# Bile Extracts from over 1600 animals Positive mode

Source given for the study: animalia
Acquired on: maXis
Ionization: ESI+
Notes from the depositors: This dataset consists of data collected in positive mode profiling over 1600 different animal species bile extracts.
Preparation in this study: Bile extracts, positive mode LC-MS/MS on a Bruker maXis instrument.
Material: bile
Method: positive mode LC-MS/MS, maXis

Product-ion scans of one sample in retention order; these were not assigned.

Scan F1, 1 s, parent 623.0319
393.9710 26
413.9765 13
415.9724 15
455.9865 21
475.9938 23
477.9890 39
540.0068 100
541.0078 13
558.0168 35
623.0319 92

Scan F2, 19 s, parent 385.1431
97.0271 29
127.0400 16
139.0537 13
144.0648 100
152.0332 22
157.0565 14
162.0765 29
187.0693 13
205.0827 23
223.0902 16

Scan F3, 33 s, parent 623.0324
393.9708 26
413.9767 18
415.9725 18
455.9867 23
475.9957 25
477.9885 39
540.0071 100
541.0038 13
558.0164 35
623.0339 90

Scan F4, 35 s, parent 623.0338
331.9515 14
393.9704 24
413.9756 15
415.9719 17
455.9868 19
475.9913 24
477.9885 41
540.0061 100
558.0171 32
623.0326 94

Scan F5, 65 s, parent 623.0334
393.9693 23
413.9760 14
415.9716 13
455.9868 19
475.9920 23
477.9882 43
540.0052 100
541.0087 13
558.0153 36
623.0312 92

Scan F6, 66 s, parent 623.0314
393.9689 25
413.9759 16
415.9716 14
455.9853 22
475.9943 24
477.9893 39
540.0063 100
541.0109 12
558.0155 32
623.0329 87

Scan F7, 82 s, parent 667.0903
281.0187 3
455.9912 6
540.0026 13
558.0168 6
559.0243 3
621.9095 18
622.0310 100
623.0134 17
623.0447 17

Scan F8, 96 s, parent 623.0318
393.9673 23
413.9753 18
415.9694 14
455.9889 23
475.9938 23
477.9885 40
540.0065 100
541.0093 13
558.0188 35
623.0328 92

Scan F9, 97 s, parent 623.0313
393.9690 25
413.9765 17
415.9711 16
455.9873 22
475.9933 25
477.9880 43
540.0062 100
541.0073 14
558.0169 33
623.0308 87

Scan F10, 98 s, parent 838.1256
144.0787 23
145.0871 11
217.1009 49
218.0938 47
477.9867 9
578.4779 7
622.0291 100
623.0245 15
644.0234 7
808.0046 7

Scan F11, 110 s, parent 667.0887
333.9529 4
455.9973 3
475.9922 7
540.0147 9
558.0388 9
602.0279 4
621.9468 11
622.0267 100
623.0289 18
624.0186 6

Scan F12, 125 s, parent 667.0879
335.6976 3
432.9837 3
477.9922 4
539.9905 11
540.9913 4
558.0144 3
621.9210 11
622.0276 100
622.9597 5
623.0332 12
